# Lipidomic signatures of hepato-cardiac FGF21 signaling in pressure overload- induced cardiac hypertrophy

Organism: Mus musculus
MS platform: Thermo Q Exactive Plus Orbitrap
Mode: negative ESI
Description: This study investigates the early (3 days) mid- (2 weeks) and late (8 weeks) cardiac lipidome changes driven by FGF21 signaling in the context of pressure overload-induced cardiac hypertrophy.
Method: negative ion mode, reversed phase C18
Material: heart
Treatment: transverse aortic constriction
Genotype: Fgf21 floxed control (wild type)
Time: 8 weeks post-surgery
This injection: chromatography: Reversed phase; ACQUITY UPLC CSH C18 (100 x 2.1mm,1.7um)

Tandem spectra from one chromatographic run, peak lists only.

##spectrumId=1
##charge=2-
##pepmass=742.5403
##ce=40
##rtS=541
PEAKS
140.0109 (3)
279.2346 (8)
281.2480 (100)
283.2649 (5)
478.2960 (2)
742.5402 (35)

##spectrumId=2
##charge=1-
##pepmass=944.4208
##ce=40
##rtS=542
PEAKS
78.9576 (56)
115.9191 (34)
158.9742 (9)
161.8930 (6)
162.8922 (32)
218.9209 (6)
241.8617 (7)
242.8601 (50)
266.2264 (6)
267.8917 (5)
283.2654 (8)
337.8049 (5)
349.7826 (5)
472.7090 (6)
605.2678 (5)
608.1882 (17)
824.0636 (6)
912.4327 (100)

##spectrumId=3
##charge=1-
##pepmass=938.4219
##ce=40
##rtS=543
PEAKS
78.9574 (57)
139.8905 (8)
140.8981 (9)
156.8939 (52)
204.0540 (9)
232.9803 (8)
236.8615 (63)
269.9306 (9)
273.8263 (8)
283.2630 (10)
436.0594 (9)
602.1929 (21)
613.4193 (11)
881.2826 (9)
906.4283 (100)

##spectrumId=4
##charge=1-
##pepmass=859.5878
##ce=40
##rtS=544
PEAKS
99.9247 (3)
115.9194 (100)
158.9747 (24)
173.9341 (2)
376.1206 (3)
405.9409 (3)
431.0553 (3)
709.4806 (3)
787.8734 (3)

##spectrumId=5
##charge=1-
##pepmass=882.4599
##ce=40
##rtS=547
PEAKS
71.0163 (10)
78.9574 (100)
115.9189 (18)
116.9268 (26)
124.8628 (11)
179.8911 (36)
180.8986 (18)
196.8941 (44)
219.9250 (18)
261.9605 (13)
346.2177 (13)
546.2291 (58)
564.2430 (21)
566.2013 (21)
613.4926 (12)
660.3821 (13)
805.9167 (15)

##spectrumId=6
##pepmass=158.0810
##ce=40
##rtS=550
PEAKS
58.0283 (31)
98.0596 (5)
99.9244 (5)
100.9320 (3)
114.0910 (10)
115.9194 (100)
116.0704 (38)
116.9272 (3)
140.0707 (8)
141.8894 (4)
158.0813 (13)

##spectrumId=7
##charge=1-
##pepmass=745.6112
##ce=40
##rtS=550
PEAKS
54.5630 (48)
62.6900 (51)
72.9337 (44)
96.5036 (100)
170.2822 (54)
226.6765 (46)
270.6402 (47)
619.7537 (55)
672.4060 (46)

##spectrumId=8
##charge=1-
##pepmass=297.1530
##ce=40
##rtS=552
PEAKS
53.9292 (1)
56.9148 (1)
62.9625 (3)
68.0936 (1)
70.0062 (1)
140.9945 (2)
150.0530 (1)
183.0113 (46)
184.0190 (2)
188.9973 (1)
197.0269 (2)
216.0096 (2)
228.9898 (3)
236.9985 (1)
256.9842 (3)
276.9900 (3)
278.0260 (1)
297.1529 (100)

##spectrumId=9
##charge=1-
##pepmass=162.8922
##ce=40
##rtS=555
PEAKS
68.9943 (1)
92.9943 (9)
94.9924 (1)
114.9987 (1)
116.9196 (3)
118.9226 (1)
118.9912 (1)
119.0490 (1)
128.1250 (1)
135.0443 (1)
142.9914 (4)
145.8894 (6)
162.8925 (100)

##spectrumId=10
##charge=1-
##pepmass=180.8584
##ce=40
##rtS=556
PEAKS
68.9943 (2)
79.9558 (2)
92.9924 (7)
94.9925 (2)
116.9939 (1)
132.9895 (2)
136.9825 (5)
139.0753 (2)
160.9853 (1)
161.0011 (2)
163.8746 (2)
163.8866 (11)
164.8944 (7)
180.8584 (100)

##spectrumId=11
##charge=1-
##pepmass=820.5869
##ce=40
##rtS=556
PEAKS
74.9217 (10)
78.9576 (31)
80.1022 (10)
140.0110 (13)
154.1657 (11)
264.8411 (12)
283.2427 (25)
306.6674 (12)
327.2338 (100)
577.0605 (13)
820.5800 (40)

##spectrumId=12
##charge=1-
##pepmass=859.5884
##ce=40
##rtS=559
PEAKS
99.9239 (2)
100.9319 (2)
115.9194 (100)
116.9273 (4)
158.9745 (23)

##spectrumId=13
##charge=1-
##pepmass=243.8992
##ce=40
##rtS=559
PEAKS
61.9868 (100)
99.9243 (13)
100.9247 (8)
115.9194 (17)
116.9274 (3)
158.8919 (4)
158.9747 (3)
159.8928 (72)
161.8930 (2)
197.9059 (19)
199.8506 (4)
200.8504 (18)
243.8997 (18)

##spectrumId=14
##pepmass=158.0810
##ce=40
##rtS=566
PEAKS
58.0283 (25)
98.0597 (5)
99.9243 (4)
114.0909 (8)
115.9194 (100)
116.0704 (31)
116.9274 (4)
140.0705 (6)
141.8895 (3)
158.0812 (12)

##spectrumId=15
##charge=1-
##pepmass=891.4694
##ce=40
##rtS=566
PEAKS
78.9575 (100)
106.9679 (7)
196.0368 (16)
244.2114 (7)
288.9778 (8)
442.0201 (8)
457.7158 (6)
539.2431 (19)
579.2033 (9)
583.2351 (31)
616.7822 (8)
799.4550 (11)
818.2369 (9)

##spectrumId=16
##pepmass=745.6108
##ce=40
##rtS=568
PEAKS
78.9574 (27)
135.1327 (7)
140.0107 (11)
186.1054 (9)
279.2323 (64)
280.2363 (100)
281.2394 (64)
282.2425 (14)
283.2645 (26)
284.2681 (40)
285.2712 (25)
431.7223 (8)
482.3173 (9)
699.6062 (16)

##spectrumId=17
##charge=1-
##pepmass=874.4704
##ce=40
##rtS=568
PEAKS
61.9869 (8)
78.9575 (100)
99.9242 (32)
114.9478 (9)
115.9194 (21)
141.9588 (10)
179.8913 (32)
196.8940 (49)
219.9220 (7)
267.2692 (12)
403.2669 (11)
530.2335 (22)
548.2427 (6)
655.8632 (6)
772.5324 (9)
814.4279 (13)
856.4612 (11)
874.4758 (29)

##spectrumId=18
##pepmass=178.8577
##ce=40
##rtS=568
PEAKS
92.9942 (5)
121.0280 (2)
130.9919 (2)
138.9988 (1)
151.0756 (2)
159.0052 (2)
161.8848 (17)
162.8925 (8)
178.8577 (100)

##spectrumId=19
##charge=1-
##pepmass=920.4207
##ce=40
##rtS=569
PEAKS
78.9575 (42)
104.9173 (6)
114.9028 (7)
162.8925 (26)
242.8602 (44)
608.1918 (14)
609.5092 (8)
631.5350 (8)
888.4313 (100)

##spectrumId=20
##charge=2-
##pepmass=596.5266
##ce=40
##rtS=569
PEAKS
85.7541 (12)
109.0386 (14)
121.9133 (13)
174.1118 (14)
177.1904 (13)
178.8823 (12)
248.5569 (13)
294.2816 (23)
334.4814 (13)
409.7316 (13)
550.5204 (100)

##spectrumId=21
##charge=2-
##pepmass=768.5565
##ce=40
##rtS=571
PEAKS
140.0107 (7)
196.0382 (4)
225.6063 (3)
279.2330 (68)
281.2482 (24)
283.2649 (5)
284.2674 (6)
303.2353 (7)
304.2370 (9)
307.2645 (48)
309.2796 (92)
467.2031 (3)
476.2793 (4)
686.7978 (4)
768.5547 (100)
785.1313 (4)
906.7520 (4)
1357.2574 (4)

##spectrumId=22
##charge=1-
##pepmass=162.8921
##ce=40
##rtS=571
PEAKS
92.9942 (10)
116.9197 (4)
118.9917 (1)
119.0490 (2)
122.8909 (1)
142.9916 (5)
145.8891 (5)
162.8925 (100)

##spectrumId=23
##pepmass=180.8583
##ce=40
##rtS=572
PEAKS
68.9942 (2)
84.9383 (1)
92.9927 (1)
94.9920 (1)
96.8814 (1)
110.0366 (1)
110.9484 (1)
132.9894 (2)
136.9820 (1)
160.9843 (1)
161.0013 (1)
163.8868 (4)
164.8952 (2)
180.8583 (100)

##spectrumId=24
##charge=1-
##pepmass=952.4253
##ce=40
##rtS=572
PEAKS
78.9575 (56)
121.9999 (6)
145.8895 (4)
146.8975 (14)
162.8921 (32)
171.8929 (7)
177.8800 (6)
187.9247 (7)
225.8567 (8)
241.8600 (9)
242.8601 (49)
257.8476 (15)
465.4665 (4)
549.1477 (5)
560.4021 (5)
590.1978 (4)
592.1970 (17)
920.4371 (100)

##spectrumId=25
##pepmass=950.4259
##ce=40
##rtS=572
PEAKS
78.9575 (63)
104.0544 (4)
144.8969 (5)
159.8929 (12)
160.8911 (20)
174.8810 (5)
223.8574 (7)
239.8606 (17)
240.8590 (44)
254.8495 (5)
255.8486 (7)
267.2693 (6)
328.7402 (5)
547.1541 (6)
590.1939 (15)
686.0748 (4)
732.0380 (6)
918.4350 (100)

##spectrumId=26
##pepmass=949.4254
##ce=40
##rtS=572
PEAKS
78.9575 (70)
142.8891 (6)
143.8981 (8)
158.8920 (7)
159.8927 (25)
168.8933 (8)
183.8942 (7)
222.8572 (11)
238.8601 (14)
239.8602 (46)
254.8479 (10)
348.6912 (6)
419.3840 (6)
436.7952 (7)
484.1976 (7)
589.1966 (16)
857.0989 (6)
917.4368 (100)

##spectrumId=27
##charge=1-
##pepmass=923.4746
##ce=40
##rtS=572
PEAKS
78.9576 (100)
139.9066 (18)
155.9021 (8)
184.0847 (7)
226.9389 (9)
244.8624 (14)
354.6771 (9)
435.4444 (8)
464.3135 (9)
465.3169 (9)
523.2521 (12)
539.2457 (21)
549.1463 (8)
555.2421 (8)
567.2413 (35)
831.4612 (12)

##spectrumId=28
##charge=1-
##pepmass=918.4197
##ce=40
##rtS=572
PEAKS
78.9574 (50)
160.8923 (23)
239.8617 (16)
240.8599 (35)
260.9189 (8)
266.2483 (9)
550.5165 (10)
569.4146 (10)
766.0408 (10)
886.4291 (100)

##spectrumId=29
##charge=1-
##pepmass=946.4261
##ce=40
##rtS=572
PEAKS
78.9575 (48)
140.8986 (11)
156.8936 (27)
172.1586 (8)
219.8573 (8)
233.8492 (7)
235.8395 (7)
236.8614 (47)
251.8474 (8)
536.4123 (7)
586.1995 (10)
914.4359 (100)

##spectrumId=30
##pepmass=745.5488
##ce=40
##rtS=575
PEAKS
68.0827 (9)
78.9574 (25)
109.0082 (9)
147.9344 (11)
279.2328 (56)
280.2366 (100)
281.2380 (59)
282.2410 (16)
283.2649 (28)
284.2675 (36)
285.2697 (24)
286.2719 (13)
463.9489 (12)
556.7890 (12)
699.6028 (27)
745.5522 (48)

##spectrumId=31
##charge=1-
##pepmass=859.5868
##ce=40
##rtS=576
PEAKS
78.9576 (6)
83.0840 (2)
85.8852 (2)
115.9194 (100)
116.9272 (3)
158.9744 (22)
189.8568 (2)
305.2457 (3)
306.2534 (3)
577.4132 (2)
662.5475 (3)
713.8326 (2)
773.6368 (2)

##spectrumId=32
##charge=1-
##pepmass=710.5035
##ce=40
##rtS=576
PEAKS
57.0866 (8)
57.9923 (6)
99.9239 (8)
115.9193 (100)
158.9744 (26)

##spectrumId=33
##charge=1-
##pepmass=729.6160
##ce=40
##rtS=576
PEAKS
52.9556 (46)
67.9516 (62)
162.8922 (100)
219.7642 (65)
368.0083 (51)
645.9328 (61)
683.6177 (71)

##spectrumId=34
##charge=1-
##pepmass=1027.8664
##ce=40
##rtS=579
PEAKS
158.6343 (54)
162.0484 (50)
445.6077 (58)
699.6054 (100)
981.8399 (68)

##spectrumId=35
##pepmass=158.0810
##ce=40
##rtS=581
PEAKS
58.0283 (21)
98.0595 (4)
99.9243 (3)
100.9323 (2)
114.0911 (7)
115.9194 (100)
116.0704 (24)
116.9270 (4)
140.0702 (6)
158.0813 (10)

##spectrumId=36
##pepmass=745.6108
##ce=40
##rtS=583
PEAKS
66.9472 (100)
82.0792 (97)
115.9281 (88)
118.9047 (94)

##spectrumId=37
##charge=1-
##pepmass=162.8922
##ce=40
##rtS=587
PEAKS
68.9942 (1)
69.0933 (2)
74.0218 (1)
91.0173 (1)
92.9943 (9)
94.9926 (1)
116.9196 (3)
118.9912 (2)
119.0486 (1)
135.0439 (1)
142.9919 (4)
145.8895 (6)
162.8925 (100)

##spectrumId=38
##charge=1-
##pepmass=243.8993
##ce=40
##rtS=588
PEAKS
61.9868 (100)
99.9244 (11)
100.9244 (5)
115.9194 (14)
151.9128 (2)
158.8921 (4)
158.9740 (2)
159.8929 (56)
197.9058 (18)
199.8508 (2)
200.8505 (15)
243.8996 (17)

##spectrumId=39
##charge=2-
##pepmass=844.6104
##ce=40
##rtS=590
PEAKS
116.9189 (9)
124.0573 (3)
158.9622 (2)
158.9741 (16)
168.0421 (5)
269.2494 (4)
279.2328 (70)
281.2480 (6)
295.2636 (5)
297.2798 (28)
307.2648 (15)
500.2990 (3)
784.5878 (100)
801.1293 (3)
1687.6122 (4)

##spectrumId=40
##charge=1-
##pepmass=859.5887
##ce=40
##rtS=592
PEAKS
115.9194 (100)
158.9744 (19)
604.3505 (2)

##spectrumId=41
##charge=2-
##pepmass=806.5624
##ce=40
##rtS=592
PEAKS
282.2529 (11)
284.2466 (11)
297.2792 (30)
298.2854 (27)
299.2849 (12)
307.0409 (7)
327.2330 (28)
328.2374 (33)
329.2404 (22)
380.0874 (8)
746.5596 (16)
806.5635 (100)

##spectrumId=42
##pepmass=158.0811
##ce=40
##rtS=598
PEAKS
58.0283 (24)
98.0596 (5)
99.9244 (4)
112.0755 (2)
114.0911 (8)
115.9194 (100)
116.0703 (27)
116.9269 (5)
140.0705 (6)
141.8891 (3)
158.0812 (12)

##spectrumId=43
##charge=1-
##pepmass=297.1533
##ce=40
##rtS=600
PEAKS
62.9626 (1)
119.0493 (1)
170.0039 (2)
183.0113 (49)
184.0190 (2)
197.0267 (6)
216.0100 (3)
228.9901 (3)
256.9845 (2)
276.9899 (2)
297.1530 (100)

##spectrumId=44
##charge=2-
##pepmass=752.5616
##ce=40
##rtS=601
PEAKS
112.2748 (3)
118.5103 (3)
119.9458 (3)
132.2621 (3)
140.0106 (4)
140.5457 (3)
193.8798 (3)
303.2317 (4)
304.2383 (4)
331.2649 (100)
419.1392 (3)
420.2884 (6)
438.3004 (13)
752.5609 (79)

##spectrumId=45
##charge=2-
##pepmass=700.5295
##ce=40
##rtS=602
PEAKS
106.3494 (2)
140.0108 (5)
196.0373 (4)
205.5046 (2)
255.2331 (100)
276.9075 (2)
281.2483 (95)
418.2758 (5)
436.2850 (5)
444.2899 (4)
462.2970 (5)
524.7436 (3)
700.5296 (73)
841.5285 (3)
845.8896 (2)
945.3754 (2)
1071.7654 (2)
1087.5853 (3)

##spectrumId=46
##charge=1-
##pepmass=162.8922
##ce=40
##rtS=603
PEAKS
68.9942 (1)
91.0176 (1)
92.9943 (8)
114.9987 (1)
116.9193 (3)
118.9914 (2)
119.0485 (1)
135.0440 (1)
142.9918 (4)
145.8895 (6)
162.8925 (100)

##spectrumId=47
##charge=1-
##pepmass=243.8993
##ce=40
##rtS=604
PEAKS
61.9868 (100)
99.9243 (8)
100.9245 (4)
115.9193 (9)
151.9128 (3)
158.8921 (3)
159.8929 (47)
197.9059 (19)
200.8506 (12)
243.8998 (20)

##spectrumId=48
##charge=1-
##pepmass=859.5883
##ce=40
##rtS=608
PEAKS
100.9320 (2)
115.9193 (100)
116.9271 (3)
136.1647 (2)
158.9745 (28)
511.9857 (2)
517.2380 (2)

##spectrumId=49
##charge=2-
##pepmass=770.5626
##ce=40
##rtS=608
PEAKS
121.7209 (5)
140.0105 (9)
174.2696 (6)
210.1067 (5)
279.2307 (9)
283.2649 (33)
284.2677 (37)
285.2715 (19)
304.8936 (6)
305.2484 (55)
306.2519 (100)
307.2556 (44)
622.6932 (6)
770.5643 (98)
905.9128 (6)
958.0422 (5)

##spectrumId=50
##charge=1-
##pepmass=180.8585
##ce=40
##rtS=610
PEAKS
68.9942 (4)
73.0720 (1)
79.9560 (3)
92.9924 (5)
115.9190 (1)
132.9893 (3)
136.9825 (6)
136.9917 (1)
139.0751 (2)
140.9948 (2)
156.0798 (1)
160.9844 (2)
163.8868 (14)
164.8943 (8)
164.9066 (1)
180.8584 (100)

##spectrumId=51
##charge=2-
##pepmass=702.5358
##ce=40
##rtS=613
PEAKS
146.2407 (5)
186.0109 (5)
202.4715 (5)
240.3170 (5)
255.2325 (25)
256.2361 (31)
257.2406 (14)
281.2478 (59)
282.2517 (69)
283.2547 (30)
702.5366 (100)

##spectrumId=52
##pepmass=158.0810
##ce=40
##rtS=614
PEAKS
58.0283 (24)
98.0597 (3)
99.9244 (3)
100.9322 (2)
114.0911 (7)
115.9194 (100)
116.0703 (28)
116.9274 (4)
140.0702 (8)
141.8894 (3)
158.0813 (11)

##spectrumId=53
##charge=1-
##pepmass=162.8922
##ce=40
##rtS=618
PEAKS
68.9942 (1)
91.0176 (1)
92.9943 (9)
94.9925 (1)
116.9194 (3)
118.9913 (2)
119.0489 (1)
142.9914 (4)
145.8895 (6)
162.8926 (100)

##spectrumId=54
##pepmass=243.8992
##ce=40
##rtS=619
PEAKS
61.9868 (100)
69.0938 (3)
99.9244 (14)
100.9245 (7)
115.9194 (16)
116.9276 (2)
119.9224 (2)
151.9129 (2)
158.8915 (5)
158.9753 (2)
159.8929 (92)
161.8931 (2)
197.9059 (21)
200.8505 (16)
243.8993 (14)

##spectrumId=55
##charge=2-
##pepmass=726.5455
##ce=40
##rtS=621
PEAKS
129.5152 (3)
140.0106 (5)
239.4067 (3)
279.2337 (17)
281.2482 (100)
345.6554 (3)
367.0009 (3)
452.1373 (3)
462.2980 (6)
726.5460 (48)
1280.8087 (4)

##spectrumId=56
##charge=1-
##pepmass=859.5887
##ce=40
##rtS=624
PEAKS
115.9194 (100)
116.9271 (2)
158.9744 (24)

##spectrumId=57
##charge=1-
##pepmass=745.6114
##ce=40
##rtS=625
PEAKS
57.0846 (10)
78.9575 (100)
165.0352 (10)
168.0417 (15)
195.8628 (11)
350.2570 (11)
445.8588 (11)
563.5831 (11)
569.6376 (12)
699.6027 (18)
745.6103 (44)

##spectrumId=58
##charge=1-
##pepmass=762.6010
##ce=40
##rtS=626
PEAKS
58.0439 (3)
61.9868 (100)
73.9924 (3)
79.0126 (3)
94.0836 (3)
99.8694 (3)
158.9357 (3)
165.0334 (3)
169.1690 (3)
512.8598 (4)

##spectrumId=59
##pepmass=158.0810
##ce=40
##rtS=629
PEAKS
58.0283 (23)
98.0595 (4)
99.9242 (3)
114.0912 (7)
115.9194 (100)
116.0704 (27)
116.9270 (4)
140.0703 (6)
141.8894 (3)
158.0813 (11)

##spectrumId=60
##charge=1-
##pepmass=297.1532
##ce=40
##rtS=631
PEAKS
62.9627 (2)
69.9809 (2)
79.9552 (1)
170.0028 (1)
183.0112 (51)
184.0205 (2)
197.0268 (5)
216.0089 (2)
228.9884 (2)
256.9840 (2)
266.3343 (1)
276.9885 (2)
297.1528 (100)

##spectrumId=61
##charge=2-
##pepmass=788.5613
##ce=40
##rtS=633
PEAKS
108.8949 (6)
116.4927 (6)
126.2793 (6)
140.0100 (7)
186.0327 (6)
196.0373 (9)
209.2345 (5)
259.9404 (6)
281.2477 (24)
283.2434 (19)
325.2925 (6)
327.2331 (82)
478.3333 (22)
639.8664 (7)
728.5660 (19)
788.5593 (100)
910.0113 (8)
1502.7482 (9)

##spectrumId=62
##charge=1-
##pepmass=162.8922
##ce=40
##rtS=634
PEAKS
68.9941 (1)
91.0174 (1)
92.9943 (7)
94.9928 (1)
116.9195 (1)
118.9916 (1)
119.0127 (1)
119.0491 (1)
135.0440 (1)
142.9918 (3)
145.8895 (6)
162.8926 (100)

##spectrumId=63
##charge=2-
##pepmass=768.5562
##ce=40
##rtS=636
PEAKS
119.4958 (4)
140.0111 (6)
183.7938 (3)
196.0373 (4)
237.3174 (3)
258.9521 (4)
268.9599 (3)
283.2644 (41)
305.2487 (100)
305.8665 (4)
306.8287 (4)
393.3815 (3)
480.3101 (6)
500.4447 (4)
768.5552 (51)
832.5042 (4)

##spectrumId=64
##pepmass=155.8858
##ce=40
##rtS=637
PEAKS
58.0282 (4)
70.8909 (1)
84.0440 (5)
113.9239 (1)
139.8914 (8)
155.8860 (100)

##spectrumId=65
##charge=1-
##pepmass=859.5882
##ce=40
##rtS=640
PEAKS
115.9194 (100)
116.9273 (2)
158.9745 (22)

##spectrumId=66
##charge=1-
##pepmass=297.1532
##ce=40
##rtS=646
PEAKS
62.9625 (3)
79.9554 (1)
170.1959 (1)
183.0113 (48)
184.0195 (2)
197.0268 (5)
209.0024 (1)
216.0093 (2)
228.9888 (2)
248.9961 (1)
256.9836 (2)
297.1527 (100)

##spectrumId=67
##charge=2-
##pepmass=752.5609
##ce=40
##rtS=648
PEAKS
108.3115 (5)
120.1120 (5)
124.6500 (5)
130.3342 (4)
140.0109 (9)
225.9580 (5)
233.5617 (5)
238.9929 (5)
249.8266 (5)
259.2436 (5)
279.2328 (17)
303.2323 (83)
307.2646 (11)
448.3174 (8)
459.5444 (6)
466.3312 (15)
752.5599 (100)
900.1092 (5)

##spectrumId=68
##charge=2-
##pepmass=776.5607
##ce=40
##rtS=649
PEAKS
140.0099 (7)
173.3396 (6)
186.7711 (5)
196.0377 (10)
198.8792 (5)
301.5150 (5)
303.2341 (5)
329.2488 (100)
373.4114 (5)
446.3030 (7)
456.9650 (5)
464.3159 (13)
521.0197 (5)
776.5607 (92)
1094.0775 (6)

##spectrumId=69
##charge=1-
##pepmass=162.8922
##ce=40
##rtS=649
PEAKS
68.9941 (1)
91.0176 (1)
92.9943 (8)
94.9924 (1)
118.9914 (2)
119.0491 (1)
142.9913 (4)
145.8894 (5)
162.8926 (100)

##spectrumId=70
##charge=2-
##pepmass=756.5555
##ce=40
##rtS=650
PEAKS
107.3950 (2)
107.4977 (2)
140.0109 (4)
180.9831 (2)
201.0690 (3)
207.8036 (3)
279.2330 (100)
297.2795 (43)
366.3469 (3)
412.1399 (2)
432.8649 (3)
494.3301 (5)
566.6561 (3)
700.1929 (3)
756.5562 (53)
817.1910 (3)
1170.2566 (3)
1410.9176 (3)

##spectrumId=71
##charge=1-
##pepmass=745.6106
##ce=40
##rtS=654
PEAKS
57.8968 (82)
65.3252 (76)
66.6582 (85)
69.4990 (76)
104.5888 (72)
111.3842 (73)
120.2613 (76)
157.2766 (97)
226.9002 (78)
538.8716 (100)

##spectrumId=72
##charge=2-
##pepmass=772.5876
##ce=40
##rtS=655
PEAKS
168.0418 (3)
281.2485 (100)
283.2641 (37)
508.3413 (3)
772.5884 (42)

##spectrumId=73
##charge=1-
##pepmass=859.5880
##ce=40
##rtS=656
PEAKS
77.0659 (2)
99.9247 (2)
115.9194 (100)
158.9746 (32)
161.1070 (2)
213.2223 (2)
281.2477 (4)
366.0828 (2)
490.4375 (2)
547.2481 (2)
749.9118 (2)
799.6090 (4)

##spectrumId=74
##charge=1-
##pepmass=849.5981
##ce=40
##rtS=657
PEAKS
59.1388 (2)
59.5193 (2)
60.8170 (2)
61.9868 (100)
69.7726 (4)
69.7760 (3)
508.8090 (3)
